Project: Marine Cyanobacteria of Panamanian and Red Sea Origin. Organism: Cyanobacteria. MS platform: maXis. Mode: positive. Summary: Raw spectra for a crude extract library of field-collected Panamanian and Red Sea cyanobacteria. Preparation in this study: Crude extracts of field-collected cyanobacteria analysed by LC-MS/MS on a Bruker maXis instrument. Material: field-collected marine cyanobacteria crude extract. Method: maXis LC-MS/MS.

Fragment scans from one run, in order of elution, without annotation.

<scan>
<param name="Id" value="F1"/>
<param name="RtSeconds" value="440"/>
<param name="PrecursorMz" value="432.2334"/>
<x>93.069 105.074 119.084 132.079 133.100 137.094 145.106 147.078 155.085 164.103 167.086 167.104 185.129 187.013 206.107 212.110 217.123 219.121 245.228 265.196 274.205 312.164 315.156 329.210 335.124 396.251 398.220 414.316 430.269 432.228</x>
<rel_int>3 4 5 2 2 2 2 2 2 3 3 2 2 2 2 2 2 2 2 2 2 2 2 2 2 3 3 3 4 100</rel_int>
</scan>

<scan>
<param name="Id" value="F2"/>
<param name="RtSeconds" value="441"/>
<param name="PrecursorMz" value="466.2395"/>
<x>185.133 195.047 229.991 270.070 304.168 316.136 321.134 341.211 342.213 347.092 378.214 387.251 414.248 430.260 432.278 463.299 464.248 466.233</x>
<rel_int>3 4 9 4 4 3 3 14 3 4 6 5 4 6 3 6 4 100</rel_int>
</scan>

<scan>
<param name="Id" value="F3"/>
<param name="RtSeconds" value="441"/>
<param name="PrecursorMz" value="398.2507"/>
<x>113.095 117.070 133.101 137.095 147.134 148.117 156.090 159.115 166.988 168.135 172.087 175.133 181.157 181.192 185.060 188.145 189.128 196.069 206.156 209.087 213.108 225.104 226.109 227.102 242.132 243.135 249.190 298.153 306.149 319.166 380.237 381.239 382.232 383.239 390.774 398.245</x>
<rel_int>6 6 9 7 8 7 6 8 6 10 5 6 9 6 7 6 36 6 15 6 8 32 8 10 14 8 6 6 6 7 100 43 39 16 6 19</rel_int>
</scan>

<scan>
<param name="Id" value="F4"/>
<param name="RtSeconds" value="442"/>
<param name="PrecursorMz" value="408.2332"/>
<x>98.061 105.066 109.103 119.088 120.088 128.060 129.069 133.104 137.109 147.078 147.100 155.062 156.068 161.107 161.131 173.124 182.071 183.058 184.060 189.132 200.083 202.086 223.086 237.186 261.138 267.130 329.245 356.185 369.194 375.251 378.222 379.225 405.207 406.212 406.250 408.229</x>
<rel_int>2 6 3 3 6 4 2 4 3 5 3 3 3 3 3 2 7 34 6 4 8 2 3 3 3 4 4 3 3 6 19 4 2 2 3 100</rel_int>
</scan>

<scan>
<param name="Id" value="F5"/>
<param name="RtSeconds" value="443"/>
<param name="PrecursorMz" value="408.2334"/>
<x>95.084 97.067 110.065 132.040 133.104 147.078 155.060 182.071 183.059 185.121 192.099 200.074 207.162 313.257 314.256 359.242 365.205 375.248 376.255 406.210 406.267 408.229</x>
<rel_int>1 1 1 1 1 2 1 1 2 1 1 1 1 2 1 1 1 2 3 1 1 100</rel_int>
</scan>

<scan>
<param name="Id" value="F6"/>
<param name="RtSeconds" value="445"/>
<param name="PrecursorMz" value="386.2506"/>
<x>94.065 105.071 110.059 130.040 131.025 132.036 133.022 133.100 147.118 148.051 149.057 150.052 189.162 207.173 224.203 246.109 270.070 318.243 354.165 354.220 354.282 355.165 355.221 356.163 356.216 357.220 386.245</x>
<rel_int>2 3 2 17 17 5 9 3 2 14 2 3 6 4 3 3 5 4 33 100 2 6 29 8 32 6 14</rel_int>
</scan>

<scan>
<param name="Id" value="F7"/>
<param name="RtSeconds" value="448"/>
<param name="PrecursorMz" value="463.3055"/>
<x>98.063 147.112 264.154 341.204 378.208 391.205 404.264 406.260 413.221 414.240 415.227 430.238 444.258 461.253 461.332 463.300</x>
<rel_int>23 25 14 18 11 10 9 21 9 26 11 12 10 11 10 100</rel_int>
</scan>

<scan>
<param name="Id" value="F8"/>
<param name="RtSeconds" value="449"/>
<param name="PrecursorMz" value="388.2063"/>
<x>92.057 95.077 98.064 101.012 105.071 107.085 121.100 123.119 130.043 131.025 133.027 133.100 148.050 149.024 152.109 159.115 167.097 173.163 178.080 206.101 214.048 265.128 270.073 273.070 273.193 307.214 354.166 354.218 355.167 355.221 356.162 356.221 357.165 358.151 386.239 388.202</x>
<rel_int>2 2 2 3 3 2 2 2 2 2 3 4 3 11 2 3 2 2 2 2 3 2 4 3 2 3 15 6 6 3 9 2 3 3 2 100</rel_int>
</scan>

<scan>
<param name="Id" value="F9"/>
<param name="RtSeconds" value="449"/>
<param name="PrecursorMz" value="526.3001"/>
<x>109.103 119.086 129.067 131.074 146.096 147.077 167.047 174.092 175.075 183.058 189.168 192.102 193.041 194.045 195.037 210.070 211.053 229.096 236.202 271.080 349.161 380.251 381.263 434.245 435.251 436.249 452.248 466.277 468.269 476.259 483.200 494.269 495.271 496.267 497.265 526.295</x>
<rel_int>10 15 10 13 32 16 13 78 52 25 12 30 69 26 41 13 47 9 11 11 9 13 11 32 12 23 12 12 16 12 12 100 52 63 17 46</rel_int>
</scan>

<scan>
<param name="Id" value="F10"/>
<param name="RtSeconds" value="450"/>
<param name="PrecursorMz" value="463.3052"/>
<x>110.057 114.062 150.040 186.094 190.052 205.092 274.216 305.178 308.079 335.114 369.203 370.234 377.195 378.226 413.223 414.210 439.845 444.250 446.239 455.199 461.280 463.302</x>
<rel_int>13 8 9 10 9 8 9 13 10 10 9 15 6 10 8 7 10 7 6 8 7 100</rel_int>
</scan>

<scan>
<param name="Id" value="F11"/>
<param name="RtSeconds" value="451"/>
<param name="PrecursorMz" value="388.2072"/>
<x>100.017 104.972 113.016 127.021 135.113 149.025 163.085 167.086 192.142 201.045 223.070 236.207 258.854 258.918 270.068 354.164 354.217 355.169 355.225 356.167 357.155 357.219 368.229 374.194 374.675 386.099 386.199 386.241 388.202</x>
<rel_int>1 1 1 1 1 2 1 1 1 1 1 1 1 1 1 4 1 3 1 2 1 1 1 1 1 1 2 1 100</rel_int>
</scan>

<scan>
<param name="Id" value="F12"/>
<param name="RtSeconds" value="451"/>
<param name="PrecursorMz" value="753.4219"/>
<x>388.203 389.204 390.200 391.203</x>
<rel_int>100 28 23 6</rel_int>
</scan>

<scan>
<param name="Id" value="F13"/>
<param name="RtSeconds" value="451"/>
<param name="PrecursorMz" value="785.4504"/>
<x>179.142 227.201 317.166 384.251 385.258 388.202 389.204 390.200 391.203 392.205 419.210 420.229 420.287 421.232 422.227 423.230 466.230 468.238 740.449 782.447</x>
<rel_int>4 4 2 27 5 100 24 37 4 3 5 79 3 13 16 4 5 3 3 2</rel_int>
</scan>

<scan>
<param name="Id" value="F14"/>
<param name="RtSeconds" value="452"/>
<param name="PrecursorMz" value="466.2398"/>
<x>105.071 106.073 112.074 119.089 127.038 135.079 144.093 145.093 147.115 149.100 156.074 167.095 185.008 193.042 194.097 195.172 213.167 224.211 251.071 277.141 316.219 333.215 370.236 371.237 378.217 380.216 407.204 414.220 430.258 463.182 463.300 463.715 464.146 464.236 464.308 466.235</x>
<rel_int>1 1 1 1 1 1 1 1 1 1 1 1 1 1 1 1 1 1 1 1 1 1 2 1 2 1 1 1 2 1 6 1 1 1 4 100</rel_int>
</scan>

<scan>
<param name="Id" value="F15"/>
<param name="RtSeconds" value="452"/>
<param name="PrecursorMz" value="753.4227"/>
<x>388.202 389.206 390.201 391.203</x>
<rel_int>100 21 30 6</rel_int>
</scan>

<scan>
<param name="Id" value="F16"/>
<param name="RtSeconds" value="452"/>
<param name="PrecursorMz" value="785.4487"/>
<x>133.062 182.120 202.089 225.164 344.183 349.243 365.185 384.251 385.258 386.258 388.203 389.208 390.199 391.204 404.206 420.148 420.227 421.230 421.329 422.172 422.227 423.236 424.164 424.242 433.293 466.232 469.256 783.423 783.486</x>
<rel_int>4 5 5 5 5 4 5 36 4 4 100 34 45 8 5 3 80 21 3 5 31 9 3 5 3 3 7 3 3</rel_int>
</scan>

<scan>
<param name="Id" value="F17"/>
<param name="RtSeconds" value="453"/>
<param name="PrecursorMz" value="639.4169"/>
<x>122.123 132.104 145.064 146.117 159.115 259.117 349.161 366.173 386.707 388.208 420.222 637.386</x>
<rel_int>70 66 84 82 52 43 42 67 67 100 88 60</rel_int>
</scan>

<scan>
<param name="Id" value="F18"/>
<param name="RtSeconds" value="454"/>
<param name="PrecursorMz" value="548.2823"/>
<x>109.098 133.090 145.105 151.083 174.096 177.115 184.105 186.086 210.086 215.085 224.129 247.207 291.237 301.089 303.153 308.076 349.168 382.211 383.238 388.206 425.215 436.245 465.241 466.258 479.258 529.368 530.384 531.241 537.266 546.350 546.402 548.274</x>
<rel_int>9 10 12 12 8 14 10 18 13 23 15 18 15 12 10 13 11 12 13 11 10 18 14 10 9 22 14 13 8 10 49 100</rel_int>
</scan>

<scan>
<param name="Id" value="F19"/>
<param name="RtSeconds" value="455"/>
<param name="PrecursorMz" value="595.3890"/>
<x>199.101 209.135 237.173 270.128 303.135 313.169 331.178 382.078 469.242 509.274 537.305 553.238 574.391 592.433 593.223 593.430 595.380</x>
<rel_int>3 4 4 5 5 6 6 5 4 3 3 4 3 5 3 4 100</rel_int>
</scan>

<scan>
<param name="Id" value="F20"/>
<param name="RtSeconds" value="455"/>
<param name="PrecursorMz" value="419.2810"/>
<x>112.963 131.092 139.088 142.059 197.118 224.143 227.197 233.135 253.133 265.162 293.139 308.182 309.214 335.191 371.704 377.155 384.257 399.268 417.268 419.277</x>
<rel_int>8 8 6 7 8 6 7 9 6 8 14 6 10 6 8 5 5 6 7 100</rel_int>
</scan>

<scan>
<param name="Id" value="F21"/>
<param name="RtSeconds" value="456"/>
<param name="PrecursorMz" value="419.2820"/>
<x>121.068 129.068 152.106 165.995 173.132 191.095 229.197 247.146 269.171 280.181 281.216 323.207 384.253 390.291 400.299 417.260</x>
<rel_int>100 69 77 89 82 80 58 89 65 72 99 78 58 80 69 83</rel_int>
</scan>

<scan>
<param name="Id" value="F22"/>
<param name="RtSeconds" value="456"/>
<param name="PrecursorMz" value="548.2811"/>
<x>98.058 121.069 133.085 135.079 171.059 184.096 186.086 193.043 200.097 224.137 244.130 291.232 293.102 335.255 358.051 395.090 403.216 404.154 438.482 452.268 465.245 480.246 488.257 488.864 489.247 490.247 521.276 521.518 529.376 530.373 531.241 531.389 532.236 533.258 546.300 546.396</x>
<rel_int>15 22 21 12 12 13 28 16 15 35 21 27 19 24 18 20 22 16 18 14 42 17 58 18 22 14 15 22 47 23 26 16 18 35 21 100</rel_int>
</scan>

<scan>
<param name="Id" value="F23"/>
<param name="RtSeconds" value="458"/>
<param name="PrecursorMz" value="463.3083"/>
<x>109.101 123.083 156.074 186.088 195.049 215.097 234.105 267.098 271.154 284.212 330.163 377.179 401.208 402.182 402.220 460.263 463.302</x>
<rel_int>3 4 3 3 4 4 4 3 3 5 4 2 3 4 4 4 100</rel_int>
</scan>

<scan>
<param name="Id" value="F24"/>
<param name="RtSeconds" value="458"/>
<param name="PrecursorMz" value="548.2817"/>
<x>111.040 123.117 126.061 127.150 142.064 149.128 166.090 175.072 186.099 215.083 220.051 247.205 279.159 280.176 291.231 300.682 359.206 389.661 403.232 419.225 425.213 438.256 452.273 463.219 465.250 488.262 489.251 492.281 529.369 530.377 531.238 531.390 545.326 545.433 546.400 548.274</x>
<rel_int>16 14 23 19 16 16 19 13 12 13 15 13 19 16 13 17 13 16 27 16 16 25 27 13 20 32 19 23 46 20 25 13 18 15 95 100</rel_int>
</scan>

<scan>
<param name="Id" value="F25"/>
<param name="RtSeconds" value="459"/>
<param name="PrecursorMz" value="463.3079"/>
<x>127.056 133.101 135.083 142.059 155.068 156.077 161.053 186.086 202.870 215.085 243.141 337.160 338.169 377.193 405.273 412.289 430.256 461.258 461.337 461.771 463.303</x>
<rel_int>3 2 4 3 4 3 3 5 3 4 3 6 4 4 3 3 3 7 2 2 100</rel_int>
</scan>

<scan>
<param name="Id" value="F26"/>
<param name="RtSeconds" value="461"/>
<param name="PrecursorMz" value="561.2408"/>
<x>107.088 119.090 121.042 149.096 181.015 183.012 205.122 206.125 225.040 245.116 246.120 299.042 301.176 339.114 341.104 359.185 360.185 363.204 364.182 373.235 384.684 525.249 532.189 541.253 545.205 559.331 561.234</x>
<rel_int>3 3 4 2 5 2 54 7 5 8 6 2 4 6 6 22 10 2 4 4 4 4 3 3 2 4 100</rel_int>
</scan>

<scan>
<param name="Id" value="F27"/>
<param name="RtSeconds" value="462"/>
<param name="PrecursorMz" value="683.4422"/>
<x>119.081 151.074 154.126 205.133 222.091 240.134 262.151 271.152 291.175 293.133 293.169 309.169 325.059 331.180 337.171 355.224 359.214 369.179 397.240 405.217 411.202 413.263 413.291 416.242 420.236 467.715 475.710 500.326 531.765 535.781 561.267 611.373 663.477 680.483 681.375 683.433</x>
<rel_int>2 1 2 2 2 1 2 1 2 2 1 2 2 2 2 1 2 2 2 1 2 2 3 2 2 2 2 1 2 2 2 2 1 2 2 100</rel_int>
</scan>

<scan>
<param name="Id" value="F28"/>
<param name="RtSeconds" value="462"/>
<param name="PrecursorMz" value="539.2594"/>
<x>121.065 131.055 144.055 147.080 148.052 149.062 158.075 159.082 160.089 161.103 163.077 172.088 187.106 205.122 206.127 207.131 237.145 292.942 309.174 313.163 315.195 365.728 367.186 412.094 414.180 537.252 537.307 537.360</x>
<rel_int>10 8 4 4 7 7 7 7 7 4 7 7 7 100 22 5 3 5 4 4 4 5 5 5 5 7 4 5</rel_int>
</scan>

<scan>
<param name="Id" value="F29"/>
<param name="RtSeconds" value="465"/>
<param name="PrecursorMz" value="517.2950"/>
<x>107.044 114.056 124.037 126.055 154.088 164.068 178.090 181.087 187.096 191.053 195.113 217.093 218.034 221.091 235.145 239.100 253.091 261.077 274.144 277.081 279.084 279.191 279.229 280.192 283.116 286.189 297.082 300.678 319.190 320.193 322.137 401.240 404.242 499.300 515.272 517.288</x>
<rel_int>2 1 1 4 2 1 1 1 1 1 1 1 1 1 1 5 1 1 1 1 1 17 2 3 1 1 1 2 1 1 1 1 2 1 1 100</rel_int>
</scan>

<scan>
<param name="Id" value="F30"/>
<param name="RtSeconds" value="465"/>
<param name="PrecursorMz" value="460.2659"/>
<x>111.039 121.063 127.035 135.114 156.073 171.123 186.084 199.093 215.086 293.173 315.180 316.184 337.165 353.198 359.216 377.197 381.295 401.153 441.314 442.332 457.283 458.273 460.261</x>
<rel_int>25 41 28 23 19 25 22 52 18 33 40 17 20 30 20 32 19 24 38 33 19 20 100</rel_int>
</scan>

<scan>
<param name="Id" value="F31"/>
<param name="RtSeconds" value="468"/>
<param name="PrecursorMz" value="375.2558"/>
<x>105.068 107.082 109.103 117.067 119.084 126.059 131.084 133.101 135.078 135.120 139.113 142.080 143.083 145.106 155.065 157.099 159.115 161.069 163.110 166.993 175.113 191.134 196.084 198.150 201.154 219.104 249.110 267.212 275.204 285.225 286.228 304.180 328.215 333.260 358.317 373.227</x>
<rel_int>38 40 50 36 42 37 47 45 54 69 40 60 66 97 56 44 40 57 83 53 54 56 69 59 39 38 100 82 53 97 54 44 55 56 96 76</rel_int>
</scan>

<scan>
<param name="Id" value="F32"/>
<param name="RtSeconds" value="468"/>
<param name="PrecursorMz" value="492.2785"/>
<x>46.061 108.038 116.072 120.044 123.117 126.054 127.075 131.084 135.124 137.100 140.072 144.063 159.121 167.069 176.094 189.165 199.113 203.139 207.173 239.102 240.116 283.030 304.147 322.237 323.243 338.220 344.116 350.232 351.235 351.297 382.259 383.262 393.276 463.276 490.726 492.272</x>
<rel_int>3 3 5 3 5 12 5 3 3 3 3 5 3 5 7 12 4 3 5 33 3 3 3 14 5 4 3 80 14 3 100 17 4 3 3 4</rel_int>
</scan>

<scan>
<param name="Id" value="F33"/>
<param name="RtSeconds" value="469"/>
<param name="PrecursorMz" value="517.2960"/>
<x>124.036 126.055 136.038 140.068 195.113 217.095 221.091 231.074 239.101 279.193 280.197 319.188 517.290</x>
<rel_int>1 3 1 1 1 1 1 1 2 18 2 1 100</rel_int>
</scan>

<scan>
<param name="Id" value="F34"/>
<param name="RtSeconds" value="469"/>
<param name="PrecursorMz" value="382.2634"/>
<x>93.063 105.067 109.099 131.087 145.100 147.125 149.131 161.097 171.114 177.126 184.125 189.127 190.137 195.092 197.075 206.162 223.135 225.041 225.106 226.107 227.106 242.131 243.138 244.130 265.186 303.232 325.244 343.164 345.256 362.225 380.236</x>
<rel_int>7 8 5 5 4 8 6 10 8 7 5 20 5 6 4 11 4 5 20 12 16 9 7 4 5 4 4 6 4 4 100</rel_int>
</scan>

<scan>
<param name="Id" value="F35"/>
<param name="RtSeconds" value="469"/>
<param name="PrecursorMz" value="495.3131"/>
<x>95.086 98.062 109.100 111.084 116.071 118.085 119.085 123.116 126.055 127.058 133.103 144.065 147.120 161.130 176.091 189.163 190.167 207.175 221.089 239.103 240.105 247.171 257.113 258.118 265.186 322.239 323.240 350.232 351.235 352.239 354.255 382.258 383.262 384.262 463.286 493.344</x>
<rel_int>3 3 3 2 17 3 4 3 15 4 3 13 3 3 7 10 5 16 3 37 4 2 3 2 3 12 2 100 28 4 2 86 30 5 3 2</rel_int>
</scan>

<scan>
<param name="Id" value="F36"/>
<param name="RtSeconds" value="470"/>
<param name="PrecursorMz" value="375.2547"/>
<x>119.086 133.098 143.085 145.096 147.116 157.106 159.113 161.140 171.115 177.126 185.132 187.149 201.161 233.117 257.227 267.217 285.225 294.196 314.130 323.097 358.309 373.211 373.724 375.251</x>
<rel_int>3 3 4 6 3 3 3 4 3 3 4 3 5 4 4 3 6 4 4 4 5 6 4 100</rel_int>
</scan>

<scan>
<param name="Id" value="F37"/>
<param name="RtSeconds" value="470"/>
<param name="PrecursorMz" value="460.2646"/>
<x>148.973 149.103 156.073 159.086 184.120 186.086 199.090 210.120 229.129 267.123 275.128 315.179 316.179 337.158 350.231 363.199 441.319 442.321 443.324 460.258</x>
<rel_int>27 30 41 28 25 35 27 27 29 32 20 94 35 55 32 29 100 29 19 86</rel_int>
</scan>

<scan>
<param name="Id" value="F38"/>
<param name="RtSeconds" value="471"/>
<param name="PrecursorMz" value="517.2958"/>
<x>114.052 124.037 126.055 136.036 138.054 148.040 154.047 181.096 217.092 219.074 231.073 239.104 240.105 261.086 277.079 279.193 280.195 291.195 319.189 320.092 404.241 517.289</x>
<rel_int>1 1 2 2 1 1 1 1 1 1 1 2 1 1 1 21 3 1 1 1 1 100</rel_int>
</scan>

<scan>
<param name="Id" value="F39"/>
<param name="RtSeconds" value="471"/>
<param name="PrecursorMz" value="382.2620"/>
<x>105.072 119.088 131.089 133.100 139.093 141.050 143.086 147.117 149.099 163.135 167.061 188.137 189.127 191.134 206.158 207.174 213.103 215.101 221.148 225.105 226.105 227.102 242.129 242.164 243.143 266.168 267.165 270.050 300.158 306.198 335.249 341.214 342.204 379.982 380.233</x>
<rel_int>5 6 7 12 8 11 6 16 7 11 6 7 20 12 8 5 6 7 10 34 21 28 21 6 10 9 8 9 9 5 7 11 5 9 100</rel_int>
</scan>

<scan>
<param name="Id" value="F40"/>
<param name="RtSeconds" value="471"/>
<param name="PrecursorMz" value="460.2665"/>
<x>93.074 121.062 125.059 127.032 133.083 142.062 149.094 151.036 162.060 166.086 170.086 177.112 179.107 186.085 198.229 199.096 209.118 215.087 233.084 269.130 281.156 315.178 316.188 317.196 337.162 341.178 344.732 350.242 364.197 377.188 441.326 442.327 443.313 453.713 457.366 458.343</x>
<rel_int>31 57 27 23 40 26 39 31 27 30 28 29 31 39 30 41 27 41 24 27 29 94 30 24 23 24 28 25 33 78 100 26 29 28 25 39</rel_int>
</scan>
